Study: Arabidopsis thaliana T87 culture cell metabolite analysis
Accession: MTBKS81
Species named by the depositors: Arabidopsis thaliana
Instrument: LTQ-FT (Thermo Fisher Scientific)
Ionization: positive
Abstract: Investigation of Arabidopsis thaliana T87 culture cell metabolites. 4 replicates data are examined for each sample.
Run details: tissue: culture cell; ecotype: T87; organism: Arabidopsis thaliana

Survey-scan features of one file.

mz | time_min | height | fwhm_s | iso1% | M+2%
224.185 | 32.30 | 8.7e3 | 16 | - | -
1341.775 | 32.32 | 1.9e4 | 12 | - | -
1119.003 | 32.33 | 1.5e4 | 9 | - | -
252.217 | 32.35 | 1.0e4 | 24 | - | -
266.232 | 32.38 | 3.6e4 | 79 | - | -
1034.673 | 32.38 | 1.9e4 | 5 | - | -
295.268 | 32.38 | 7.3e3 | 15 | - | -
1122.010 | 32.40 | 2.1e4 | 10 | - | -
250.209 | 32.40 | 5.6e3 | 6 | - | -
1341.922 | 32.41 | 2.0e4 | 9 | - | -
1049.317 | 32.41 | 1.1e4 | 7 | - | -
1049.253 | 32.43 | 1.4e4 | 7 | - | -
1174.177 | 32.43 | 1.4e4 | 10 | - | -
1175.054 | 32.43 | 1.2e4 | 7 | - | -
224.185 | 32.43 | 8.1e3 | 10 | - | -
1087.006 | 32.50 | 1.8e4 | 7 | - | -
1342.351 | 32.52 | 2.7e4 | 7 | - | -
1143.528 | 32.53 | 1.5e4 | 6 | - | -
988.363 | 32.58 | 2.4e4 | 10 | - | -
1199.007 | 32.60 | 1.9e4 | 5 | - | -
1086.249 | 32.60 | 1.8e4 | 8 | - | -
1052.068 | 32.60 | 1.2e4 | 6 | - | -
953.424 | 32.61 | 1.8e4 | 14 | - | -
1034.669 | 32.64 | 2.0e4 | 8 | - | -
1086.303 | 32.66 | 1.8e4 | 12 | - | -
1342.351 | 32.67 | 1.8e4 | 5 | - | -
1174.557 | 32.71 | 3.1e4 | 9 | - | -
906.212 | 32.75 | 2.5e4 | 7 | - | -
1174.680 | 32.75 | 1.4e4 | 10 | - | -
905.419 | 32.75 | 1.4e4 | 10 | - | -
224.185 | 32.75 | 9.9e3 | 12 | - | -
1086.554 | 32.77 | 1.4e4 | 8 | - | -
1086.203 | 32.78 | 1.0e4 | 6 | - | -
1342.496 | 32.80 | 1.4e4 | 7 | - | -
1304.766 | 32.80 | 1.1e4 | 7 | - | -
1143.477 | 32.81 | 2.1e4 | 11 | - | -
1143.213 | 32.81 | 2.0e4 | 16 | - | -
1174.305 | 32.81 | 1.2e4 | 14 | - | -
224.185 | 32.83 | 7.7e3 | 21 | - | -
207.159 | 32.84 | 5.6e3 | 17 | - | -
1342.638 | 32.86 | 1.2e4 | 8 | - | -
653.370 | 32.89 | 1.2e4 | 4 | - | -
1034.719 | 32.91 | 1.7e4 | 6 | - | -
1034.575 | 32.92 | 1.7e4 | 19 | - | -
944.785 | 32.95 | 1.6e4 | 5 | - | -
988.551 | 32.95 | 1.2e4 | 7 | - | -
988.412 | 32.98 | 1.8e4 | 9 | - | -
1086.403 | 32.98 | 1.3e4 | 7 | - | -
252.217 | 32.98 | 9.8e3 | 7 | - | -
1143.317 | 33.00 | 2.2e4 | 10 | - | -
1096.250 | 33.00 | 2.1e4 | 5 | - | -
987.595 | 33.00 | 1.8e4 | 14 | - | -
1342.352 | 33.00 | 1.5e4 | 17 | - | -
1174.430 | 33.00 | 1.5e4 | 7 | - | -
1174.806 | 33.00 | 1.1e4 | 8 | - | -
1036.296 | 33.02 | 2.9e4 | 7 | - | -
968.718 | 33.02 | 1.9e4 | 9 | - | -
944.960 | 33.02 | 1.6e4 | 11 | - | -
1143.578 | 33.02 | 1.2e4 | 6 | - | -
250.209 | 33.02 | 9.2e3 | 24 | - | -
1086.354 | 33.08 | 2.3e4 | 8 | - | -
987.685 | 33.09 | 2.3e4 | 22 | - | -
987.729 | 33.09 | 2.1e4 | 13 | - | -
987.549 | 33.09 | 2.0e4 | 11 | - | -
990.190 | 33.09 | 1.4e4 | 6 | - | -
249.206 | 33.11 | 2.9e4 | 6 | - | -
272.191 | 33.11 | 6.5e3 | 9 | - | -
1086.099 | 33.12 | 2.5e4 | 8 | - | -
988.597 | 33.16 | 1.0e4 | 5 | - | -
989.238 | 33.17 | 1.8e4 | 8 | - | -
1144.109 | 33.17 | 1.2e4 | 9 | - | -
223.483 | 33.17 | 6.7e3 | 7 | - | -
869.162 | 33.19 | 2.9e4 | 12 | - | -
905.420 | 33.19 | 1.8e4 | 7 | - | -
1034.908 | 33.19 | 1.1e4 | 11 | - | -
224.185 | 33.19 | 8.0e3 | 29 | - | -
1086.403 | 33.20 | 3.4e4 | 11 | - | -
1034.718 | 33.20 | 3.0e4 | 7 | - | -
223.481 | 33.22 | 5.5e3 | 9 | - | -
944.566 | 33.23 | 2.6e4 | 7 | - | -
1086.152 | 33.23 | 2.2e4 | 7 | - | -
252.217 | 33.23 | 5.3e3 | 7 | - | -
1143.319 | 33.26 | 2.0e4 | 11 | - | -
1086.606 | 33.30 | 3.3e4 | 5 | - | -
538.157 | 33.30 | 2.7e4 | 7 | - | -
1086.302 | 33.30 | 2.1e4 | 14 | - | -
543.112 | 33.30 | 9.8e3 | 11 | - | -
987.681 | 33.31 | 2.8e4 | 3 | - | -
295.267 | 33.31 | 9.2e3 | 12 | - | -
1034.528 | 33.33 | 2.8e4 | 14 | - | -
1036.907 | 33.33 | 1.1e4 | 9 | - | -
249.206 | 33.36 | 3.3e4 | 7 | - | -
987.459 | 33.36 | 2.0e4 | 12 | - | -
944.829 | 33.36 | 1.9e4 | 12 | - | -
987.593 | 33.36 | 1.8e4 | 7 | - | -
1206.892 | 33.37 | 1.4e4 | 9 | - | -
1049.321 | 33.37 | 8.3e3 | 9 | - | -
987.730 | 33.39 | 2.7e4 | 6 | - | -
987.775 | 33.39 | 2.1e4 | 11 | - | -
1143.583 | 33.42 | 1.7e4 | 6 | - | -
